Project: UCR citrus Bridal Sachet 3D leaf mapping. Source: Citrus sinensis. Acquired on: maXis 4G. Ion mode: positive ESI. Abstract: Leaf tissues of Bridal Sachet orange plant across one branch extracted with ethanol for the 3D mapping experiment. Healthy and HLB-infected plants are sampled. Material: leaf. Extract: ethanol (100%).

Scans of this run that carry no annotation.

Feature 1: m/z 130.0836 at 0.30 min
# Product m/z	Relative intensity
84.076	14
85.073	8
112.082	4
113.096	14
130.083	100

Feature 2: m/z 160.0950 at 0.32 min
# Product m/z	Relative intensity
84.954	3
98.975	8
118.032	7
141.953	4
160.094	100

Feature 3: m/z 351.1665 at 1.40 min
# Product m/z	Relative intensity
144.123	2
145.024	4
146.033	2
146.907	1
158.088	2
175.118	17
177.053	24
178.059	5
334.155	1
351.169	100

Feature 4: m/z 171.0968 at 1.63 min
# Product m/z	Relative intensity
105.029	5
115.067	7
133.923	6
138.985	4
148.018	6
149.928	6
150.125	5
171.097	100

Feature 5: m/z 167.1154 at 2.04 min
# Product m/z	Relative intensity
84.954	44
116.982	10
117.055	8
125.985	8
131.001	9
143.954	9
143.994	44
149.062	8
164.986	8
167.116	100

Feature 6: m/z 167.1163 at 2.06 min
# Product m/z	Relative intensity
84.956	17
118.062	7
125.990	11
143.988	15
144.972	7
146.055	9
153.019	7
162.996	6
164.969	12
167.117	100

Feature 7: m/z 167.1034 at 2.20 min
# Product m/z	Relative intensity
84.957	11
86.028	6
105.033	13
138.020	9
138.068	8
143.970	5
150.089	10
151.092	7
162.002	13
167.104	100

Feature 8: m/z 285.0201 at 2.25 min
# Product m/z	Relative intensity
80.047	11
108.041	50
109.044	14
149.059	13
156.009	100
157.014	23
160.996	12
191.014	23
236.097	11
243.049	15

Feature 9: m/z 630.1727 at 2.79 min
# Product m/z	Relative intensity
85.022	24
147.063	13
153.016	18
177.056	14
303.085	100
304.090	15
395.062	19
449.145	28
465.143	23
630.168	33

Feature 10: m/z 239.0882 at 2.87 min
# Product m/z	Relative intensity
114.105	9
136.004	9
157.043	9
166.964	11
173.019	12
185.986	9
194.074	9
206.009	10
234.133	12
239.087	100

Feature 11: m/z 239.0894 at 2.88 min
# Product m/z	Relative intensity
97.057	9
131.096	8
153.961	11
168.007	15
174.982	8
185.011	11
186.035	11
215.109	9
235.007	10
239.090	100

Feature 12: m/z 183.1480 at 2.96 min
# Product m/z	Relative intensity
109.024	24
115.997	19
133.022	17
139.027	16
141.951	23
156.137	45
158.059	31
159.965	46
167.063	24
183.146	100

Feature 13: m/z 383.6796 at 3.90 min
# Product m/z	Relative intensity
220.094	9
249.069	10
290.973	9
293.963	10
360.680	23
368.676	12
369.685	9
374.668	24
375.176	15
383.680	100

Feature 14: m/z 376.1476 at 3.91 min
# Product m/z	Relative intensity
130.061	45
131.068	6
167.022	7
170.056	8
208.028	6
246.067	7
251.073	11
326.093	8
337.092	6
376.147	100

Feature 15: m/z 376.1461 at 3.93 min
# Product m/z	Relative intensity
130.062	12
223.080	2
241.106	2
278.106	2
321.125	2
332.178	2
343.101	3
344.936	2
373.751	2
376.149	100

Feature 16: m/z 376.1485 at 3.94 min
# Product m/z	Relative intensity
130.066	14
130.087	4
267.932	5
307.218	4
312.127	6
322.124	5
325.116	8
336.050	5
354.667	4
376.147	100

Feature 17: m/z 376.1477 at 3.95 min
# Product m/z	Relative intensity
184.958	6
214.918	5
252.101	7
269.234	5
353.023	5
357.908	7
365.253	6
369.658	10
372.196	6
376.149	100

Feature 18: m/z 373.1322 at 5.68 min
# Product m/z	Relative intensity
211.025	7
229.047	8
300.066	6
315.083	8
325.076	6
328.056	6
343.082	100
344.090	9
358.102	17
373.131	66

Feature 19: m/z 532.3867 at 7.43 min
# Product m/z	Relative intensity
87.038	8
133.086	14
147.079	9
165.093	10
177.112	17
233.188	13
277.152	8
403.237	12
515.358	53
532.389	100

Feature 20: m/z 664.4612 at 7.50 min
# Product m/z	Relative intensity
89.055	22
121.064	9
133.081	18
147.080	7
233.187	14
277.214	6
278.220	14
647.440	9
648.423	7
664.469	100

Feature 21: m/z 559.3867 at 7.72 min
# Product m/z	Relative intensity
89.053	15
119.082	14
133.085	23
175.103	13
177.114	21
233.193	18
254.146	12
277.215	34
321.249	12
559.388	100

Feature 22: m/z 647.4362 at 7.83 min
# Product m/z	Relative intensity
133.081	37
165.090	8
177.113	23
247.203	9
255.157	9
277.213	18
321.241	13
535.316	19
559.406	8
647.442	100

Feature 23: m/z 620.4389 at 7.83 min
# Product m/z	Relative intensity
89.057	13
133.084	18
147.080	5
165.092	6
209.114	5
233.189	18
277.219	16
603.416	21
604.432	6
620.441	100

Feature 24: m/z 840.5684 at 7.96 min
# Product m/z	Relative intensity
89.057	13
121.061	6
131.069	6
147.078	6
200.107	6
233.197	11
254.969	7
277.213	13
823.564	13
840.567	100

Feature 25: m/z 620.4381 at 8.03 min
# Product m/z	Relative intensity
89.056	15
121.063	7
133.083	11
147.078	4
177.110	8
233.190	16
277.217	14
321.240	4
603.411	18
620.442	100

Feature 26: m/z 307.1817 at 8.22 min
# Product m/z	Relative intensity
130.996	8
131.080	11
146.103	16
146.942	8
147.058	12
161.128	58
162.132	10
225.024	10
261.073	11
307.186	100

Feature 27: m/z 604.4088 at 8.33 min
# Product m/z	Relative intensity
121.061	9
131.068	7
133.085	12
147.074	6
177.111	12
221.128	6
233.188	12
277.219	19
491.282	9
604.406	100

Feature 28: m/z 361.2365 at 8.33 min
# Product m/z	Relative intensity
163.016	8
165.086	9
204.933	6
294.103	5
325.375	6
344.928	6
359.082	8
359.220	23
361.241	100

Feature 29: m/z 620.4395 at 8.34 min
# Product m/z	Relative intensity
89.053	11
121.061	4
133.083	11
165.087	4
233.191	16
277.212	5
491.282	3
603.413	15
604.413	6
620.442	100

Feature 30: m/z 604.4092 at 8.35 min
# Product m/z	Relative intensity
89.054	6
133.081	13
177.111	8
209.119	6
233.191	7
234.187	5
277.215	17
321.245	5
588.388	6
604.405	100

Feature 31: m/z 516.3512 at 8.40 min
# Product m/z	Relative intensity
121.059	15
123.077	8
133.086	12
277.220	22
360.247	9
403.234	11
408.663	9
471.327	15
499.331	8
516.356	100

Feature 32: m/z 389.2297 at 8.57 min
# Product m/z	Relative intensity
136.081	7
149.026	7
161.063	8
224.035	4
240.947	9
277.117	7
346.963	10
387.223	16
387.719	15
389.228	100

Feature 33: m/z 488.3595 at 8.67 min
# Product m/z	Relative intensity
121.062	28
133.082	19
135.081	21
147.074	13
165.094	28
177.109	18
233.186	41
277.213	34
359.208	16
471.333	100

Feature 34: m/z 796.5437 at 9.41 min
# Product m/z	Relative intensity
89.055	13
121.062	8
133.083	29
175.108	8
177.127	10
233.187	38
277.220	16
323.211	8
779.507	13
796.550	100

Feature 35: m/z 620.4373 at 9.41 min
# Product m/z	Relative intensity
89.056	18
121.060	8
133.084	21
177.110	6
233.188	24
277.217	22
278.220	7
603.409	24
604.417	9
620.442	100

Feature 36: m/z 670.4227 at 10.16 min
# Product m/z	Relative intensity
189.094	3
243.118	6
287.153	4
331.185	4
597.317	4
625.389	4
666.468	6
667.476	6
668.260	3
670.426	100

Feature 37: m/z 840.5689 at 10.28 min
# Product m/z	Relative intensity
89.058	12
121.063	10
133.081	12
163.111	6
233.179	14
238.885	6
277.221	18
611.326	10
633.383	6
840.570	100

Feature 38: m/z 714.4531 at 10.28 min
# Product m/z	Relative intensity
215.087	5
287.145	7
331.172	5
463.251	8
464.264	5
641.350	5
710.487	5
710.521	5
711.499	6
714.450	100

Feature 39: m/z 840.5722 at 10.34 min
# Product m/z	Relative intensity
89.053	40
121.040	14
133.070	13
175.086	13
233.167	13
233.191	25
277.218	80
375.198	15
823.540	33
840.574	100

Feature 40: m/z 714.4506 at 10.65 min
# Product m/z	Relative intensity
133.085	4
141.056	3
199.094	6
200.092	3
215.092	4
331.169	3
375.188	3
694.444	4
710.506	4
714.448	100

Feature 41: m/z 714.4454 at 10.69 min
# Product m/z	Relative intensity
202.108	2
227.119	3
271.152	3
287.146	5
312.304	3
331.171	3
435.224	3
507.260	4
625.385	3
714.448	100

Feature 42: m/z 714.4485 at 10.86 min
# Product m/z	Relative intensity
127.015	3
155.065	5
171.060	4
246.100	4
287.149	4
347.160	4
464.251	6
601.333	4
641.338	3
714.448	100

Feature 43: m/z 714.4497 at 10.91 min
# Product m/z	Relative intensity
171.060	3
232.096	5
243.119	4
278.206	4
287.144	4
375.198	3
567.346	2
710.507	4
711.473	3
714.447	100

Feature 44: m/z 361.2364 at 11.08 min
# Product m/z	Relative intensity
90.968	3
131.067	5
278.221	6
338.990	4
359.145	5
359.249	5
361.238	100

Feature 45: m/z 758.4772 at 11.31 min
# Product m/z	Relative intensity
133.081	5
243.122	4
287.152	6
331.168	4
347.170	6
507.268	4
737.485	3
754.506	4
755.519	5
758.473	100

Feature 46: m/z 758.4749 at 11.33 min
# Product m/z	Relative intensity
243.120	5
347.167	5
375.201	4
419.226	4
435.216	5
507.281	7
523.274	6
754.520	9
756.544	4
758.474	100

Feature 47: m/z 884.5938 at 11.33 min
# Product m/z	Relative intensity
89.052	7
121.049	9
133.085	19
147.079	20
233.194	13
277.224	7
310.208	8
321.244	10
713.459	13
884.588	100

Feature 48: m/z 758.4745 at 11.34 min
# Product m/z	Relative intensity
200.099	4
233.180	4
435.211	5
463.255	4
507.273	4
562.405	3
685.378	4
754.519	7
755.542	4
758.472	100

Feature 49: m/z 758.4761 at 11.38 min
# Product m/z	Relative intensity
215.087	4
232.092	4
233.190	4
235.207	4
243.117	3
331.173	5
376.200	3
754.519	11
756.546	3
758.474	100

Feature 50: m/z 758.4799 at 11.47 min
# Product m/z	Relative intensity
89.057	4
133.084	4
215.087	3
233.189	3
243.123	5
257.132	3
287.145	4
419.223	2
755.523	5
758.474	100

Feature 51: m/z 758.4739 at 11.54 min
# Product m/z	Relative intensity
133.081	3
243.120	3
331.178	3
419.223	3
435.223	4
523.274	4
737.497	3
754.528	4
755.509	5
758.474	100

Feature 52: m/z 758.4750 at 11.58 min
# Product m/z	Relative intensity
171.063	2
199.097	3
229.104	2
419.226	3
479.249	3
686.373	2
737.505	2
754.515	3
755.525	4
758.476	100

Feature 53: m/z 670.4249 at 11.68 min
# Product m/z	Relative intensity
215.087	3
232.091	2
234.196	2
243.122	3
262.104	2
287.143	2
347.174	3
435.220	4
667.475	4
670.424	100

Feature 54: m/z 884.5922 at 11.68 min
# Product m/z	Relative intensity
87.040	8
122.069	7
133.079	10
177.107	7
277.217	10
287.154	7
655.347	8
714.465	8
867.576	13
884.598	100

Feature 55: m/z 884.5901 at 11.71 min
# Product m/z	Relative intensity
133.081	13
147.079	9
149.097	7
177.118	10
233.183	12
277.215	12
669.415	12
713.463	17
867.562	9
884.591	100

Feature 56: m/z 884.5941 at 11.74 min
# Product m/z	Relative intensity
89.055	9
121.067	9
133.081	17
177.110	10
233.192	32
277.216	16
321.251	15
713.437	10
757.469	8
884.593	100

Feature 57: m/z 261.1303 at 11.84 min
# Product m/z	Relative intensity
115.974	19
238.002	7
261.130	100

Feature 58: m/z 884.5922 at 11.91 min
# Product m/z	Relative intensity
89.055	23
133.082	9
165.086	8
177.108	17
233.194	12
277.218	12
713.441	38
867.564	18
882.639	32
884.595	100

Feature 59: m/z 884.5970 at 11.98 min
# Product m/z	Relative intensity
89.057	13
133.082	18
233.189	24
234.204	12
277.215	23
713.459	16
715.466	10
759.468	9
867.585	9
884.594	100

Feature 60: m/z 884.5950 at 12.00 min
# Product m/z	Relative intensity
89.055	7
133.082	21
233.189	11
259.206	7
277.215	16
713.430	10
713.476	6
714.458	8
867.542	7
884.598	100

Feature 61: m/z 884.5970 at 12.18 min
# Product m/z	Relative intensity
89.057	33
133.082	24
233.191	20
278.232	9
321.246	9
713.453	20
714.457	11
715.446	9
867.570	10
884.596	100

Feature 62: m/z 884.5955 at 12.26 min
# Product m/z	Relative intensity
87.040	9
89.056	16
133.082	10
133.100	10
209.118	9
233.190	22
277.217	26
713.446	37
714.445	12
884.591	100

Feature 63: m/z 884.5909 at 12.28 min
# Product m/z	Relative intensity
87.040	8
131.070	10
133.083	8
165.089	8
233.191	15
234.195	7
277.216	13
713.453	21
714.445	13
884.588	100

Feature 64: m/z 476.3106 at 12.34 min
# Product m/z	Relative intensity
89.056	39
133.085	82
177.111	70
409.755	37
412.231	39
467.294	100
469.463	38
473.336	58
474.335	39
476.304	84

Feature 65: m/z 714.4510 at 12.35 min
# Product m/z	Relative intensity
155.066	4
199.092	6
287.148	5
303.143	3
375.200	4
435.222	3
641.353	3
710.500	4
711.498	4
714.451	100

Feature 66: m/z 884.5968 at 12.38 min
# Product m/z	Relative intensity
87.040	10
89.055	26
133.088	16
177.114	9
233.191	29
246.117	9
277.220	17
713.446	31
714.456	14
884.595	100

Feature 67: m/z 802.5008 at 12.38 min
# Product m/z	Relative intensity
133.097	4
171.061	4
199.098	4
317.161	4
375.213	5
463.249	4
729.412	6
798.551	7
799.588	4
802.503	100

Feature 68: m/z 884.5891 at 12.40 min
# Product m/z	Relative intensity
89.055	11
133.082	19
177.108	7
233.190	9
277.216	17
397.265	5
713.443	20
714.453	5
867.560	8
884.598	100

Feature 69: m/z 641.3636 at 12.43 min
# Product m/z	Relative intensity
83.083	5
184.890	3
280.904	4
283.135	3
423.707	4
569.306	6
572.903	3
637.887	5
639.387	24
641.371	100

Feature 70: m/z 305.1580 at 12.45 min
# Product m/z	Relative intensity
80.943	6
113.054	8
137.057	10
164.901	6
168.980	7
303.143	20
305.161	100

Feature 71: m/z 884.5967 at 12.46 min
# Product m/z	Relative intensity
89.055	42
133.083	21
147.080	12
177.109	10
233.188	26
277.214	14
713.440	48
714.450	22
867.576	25
884.591	100

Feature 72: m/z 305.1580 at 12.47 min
# Product m/z	Relative intensity
121.986	6
162.139	10
239.860	7
276.060	7
303.142	8
305.161	100

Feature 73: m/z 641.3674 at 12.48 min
# Product m/z	Relative intensity
184.887	4
230.110	3
252.162	5
259.204	4
277.216	4
305.153	4
486.765	3
604.746	6
639.372	17
641.371	100

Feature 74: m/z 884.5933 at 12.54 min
# Product m/z	Relative intensity
131.070	10
161.116	7
233.193	27
277.218	9
278.217	12
713.442	45
714.444	24
715.432	7
734.279	9
884.591	100

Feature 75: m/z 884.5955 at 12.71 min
# Product m/z	Relative intensity
89.057	35
133.084	26
149.092	10
233.190	24
277.211	16
322.203	11
713.447	48
714.461	22
867.570	20
884.593	100

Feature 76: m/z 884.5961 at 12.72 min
# Product m/z	Relative intensity
133.085	18
177.113	11
233.193	38
234.196	8
713.443	83
714.446	21
715.448	8
801.503	9
815.681	8
884.590	100

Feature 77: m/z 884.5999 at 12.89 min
# Product m/z	Relative intensity
89.054	18
133.084	14
147.080	12
233.190	27
277.222	25
713.444	57
714.437	31
715.452	9
867.558	10
884.592	100

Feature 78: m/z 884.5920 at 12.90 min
# Product m/z	Relative intensity
89.057	27
147.077	8
165.090	11
177.117	18
233.190	22
277.214	12
435.229	7
713.447	60
714.447	30
884.594	100

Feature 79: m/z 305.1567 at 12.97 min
# Product m/z	Relative intensity
168.033	3
303.146	12
305.157	100

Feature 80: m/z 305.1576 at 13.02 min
# Product m/z	Relative intensity
87.974	7
303.095	4
303.137	8
305.155	100

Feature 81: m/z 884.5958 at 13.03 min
# Product m/z	Relative intensity
89.056	16
133.083	16
233.189	23
277.218	27
713.444	25
714.451	27
715.447	9
757.489	10
868.574	13
884.601	100

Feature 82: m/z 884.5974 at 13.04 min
# Product m/z	Relative intensity
89.054	17
121.063	17
133.083	9
165.090	8
269.249	8
277.218	16
278.211	11
713.447	64
714.450	32
884.593	100

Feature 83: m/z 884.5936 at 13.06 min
# Product m/z	Relative intensity
89.052	24
133.084	14
147.082	11
233.190	38
277.216	19
713.439	73
714.449	21
715.471	9
868.564	12
884.593	100

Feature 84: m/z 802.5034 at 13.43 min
# Product m/z	Relative intensity
89.056	4
199.095	5
331.175	3
479.250	3
669.409	6
670.424	4
729.408	3
730.413	3
798.548	11
802.501	100

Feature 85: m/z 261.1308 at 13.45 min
# Product m/z	Relative intensity
161.131	9
261.132	100

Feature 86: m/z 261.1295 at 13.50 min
# Product m/z	Relative intensity
90.974	18
190.068	8
261.133	100

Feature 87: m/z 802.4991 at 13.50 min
# Product m/z	Relative intensity
199.096	4
287.142	5
375.201	4
391.192	3
435.219	4
669.419	7
798.547	11
799.556	5
800.489	4
802.501	100

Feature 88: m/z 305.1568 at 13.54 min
# Product m/z	Relative intensity
243.941	4
303.143	26
303.263	3
305.159	100

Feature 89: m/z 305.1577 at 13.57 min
# Product m/z	Relative intensity
91.051	9
113.050	7
184.993	9
271.159	6
302.856	8
303.141	11
305.160	100

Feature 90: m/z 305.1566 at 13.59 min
# Product m/z	Relative intensity
82.941	12
162.887	5
303.101	5
303.139	12
305.157	100

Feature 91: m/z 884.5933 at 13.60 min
# Product m/z	Relative intensity
89.057	13
217.179	11
233.191	36
277.214	37
279.224	12
463.251	12
713.447	100
714.451	42
801.493	13
884.590	64

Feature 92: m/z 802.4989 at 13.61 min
# Product m/z	Relative intensity
199.088	4
243.118	6
287.153	5
463.255	8
523.271	6
595.346	4
669.417	5
798.552	10
799.575	4
802.504	100

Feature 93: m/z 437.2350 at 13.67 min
# Product m/z	Relative intensity
205.081	3
213.112	5
232.124	4
372.165	4
434.374	4
434.757	11
434.819	3
435.225	5
435.260	10
437.239	100

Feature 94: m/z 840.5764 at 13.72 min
# Product m/z	Relative intensity
89.056	7
121.060	7
133.083	11
233.193	15
277.214	24
278.218	15
669.414	14
670.419	7
823.537	10
840.566	100

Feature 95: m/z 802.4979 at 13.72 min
# Product m/z	Relative intensity
199.090	3
215.091	4
218.078	8
243.121	3
551.304	5
588.367	3
670.406	4
798.558	9
799.549	5
802.498	100

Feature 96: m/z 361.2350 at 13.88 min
# Product m/z	Relative intensity
90.973	11
158.961	5
187.021	3
214.961	5
226.954	10
227.075	3
319.995	3
359.036	4
359.203	3
361.239	100

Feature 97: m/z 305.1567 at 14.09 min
# Product m/z	Relative intensity
113.052	8
178.097	4
212.236	5
261.097	6
286.166	6
303.143	15
303.175	8
305.155	100

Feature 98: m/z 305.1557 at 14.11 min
# Product m/z	Relative intensity
113.055	3
194.981	5
212.238	4
232.089	4
238.952	6
269.074	4
303.141	9
305.159	100

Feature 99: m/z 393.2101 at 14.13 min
# Product m/z	Relative intensity
90.973	11
158.963	8
254.879	6
254.983	5
265.966	4
280.069	5
374.251	5
391.174	7
391.202	11
393.215	100

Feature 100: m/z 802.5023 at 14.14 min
# Product m/z	Relative intensity
199.093	5
215.085	4
227.123	4
271.156	4
287.151	5
463.245	3
479.256	3
669.418	9
798.535	5
802.503	100

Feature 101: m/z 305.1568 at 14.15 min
# Product m/z	Relative intensity
113.043	6
161.128	4
168.036	4
212.229	3
248.895	5
263.002	5
303.139	10
305.156	100

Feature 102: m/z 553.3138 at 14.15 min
# Product m/z	Relative intensity
90.973	4
216.929	7
386.979	5
392.977	4
413.977	3
550.629	8
551.015	4
551.320	47
551.626	10
553.319	100

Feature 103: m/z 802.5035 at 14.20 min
# Product m/z	Relative intensity
171.059	4
199.092	3
243.126	3
375.195	4
435.221	3
669.414	5
670.425	3
798.554	6
799.545	7
802.503	100

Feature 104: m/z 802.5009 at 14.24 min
# Product m/z	Relative intensity
277.213	4
287.145	5
479.250	3
551.308	5
567.301	4
568.304	4
669.419	12
798.553	9
799.534	3
802.500	100

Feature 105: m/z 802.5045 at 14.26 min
# Product m/z	Relative intensity
87.041	3
199.093	3
359.217	3
479.246	3
480.255	3
567.304	3
669.425	5
798.547	8
799.553	4
802.502	100

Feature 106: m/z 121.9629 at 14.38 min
# Product m/z	Relative intensity
102.088	4
121.962	100

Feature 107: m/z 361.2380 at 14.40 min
# Product m/z	Relative intensity
90.972	22
158.954	4
226.950	15
227.954	4
359.233	3
361.238	100

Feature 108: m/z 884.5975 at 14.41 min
# Product m/z	Relative intensity
89.057	14
133.084	7
147.079	9
177.106	7
233.187	8
277.215	7
713.447	18
714.452	7
867.545	7
884.598	100

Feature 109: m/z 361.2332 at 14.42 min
# Product m/z	Relative intensity
90.972	20
158.964	100
226.918	12
226.950	55
249.103	10
249.943	11
250.115	14
359.210	10

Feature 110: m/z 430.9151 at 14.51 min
# Product m/z	Relative intensity
89.053	26
90.973	60
158.959	27
177.113	10
226.951	100
294.937	13
309.184	12
371.227	14
415.247	22
428.227	12

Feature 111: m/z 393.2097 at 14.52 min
# Product m/z	Relative intensity
90.971	13
129.986	7
226.948	5
254.971	4
306.060	6
306.945	4
374.124	4
391.017	5
391.188	10
393.213	100

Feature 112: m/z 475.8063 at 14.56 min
# Product m/z	Relative intensity
89.056	39
133.085	45
199.127	36
233.188	63
411.229	45
411.730	36
459.284	45
464.818	97
467.295	100
475.801	55

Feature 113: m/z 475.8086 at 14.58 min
# Product m/z	Relative intensity
89.056	85
200.951	39
232.130	41
408.746	90
411.232	42
464.816	44
465.314	41
467.282	100
467.783	33
475.805	93

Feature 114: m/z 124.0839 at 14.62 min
# Product m/z	Relative intensity
123.959	36
124.058	9
124.084	100

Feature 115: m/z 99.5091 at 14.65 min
# Product m/z	Relative intensity
88.000	46
89.001	31
97.006	100
98.002	24

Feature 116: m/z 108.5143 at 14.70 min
# Product m/z	Relative intensity
87.001	100
95.010	32
96.005	60
99.016	16
99.931	5

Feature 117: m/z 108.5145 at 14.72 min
# Product m/z	Relative intensity
76.998	8
85.000	7
86.002	15
87.002	100
90.942	6
95.008	15
96.006	69
99.013	10
105.013	6

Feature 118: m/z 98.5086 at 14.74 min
# Product m/z	Relative intensity
86.005	13
87.000	43
88.999	25
95.011	51
95.985	14
96.006	100
97.006	28
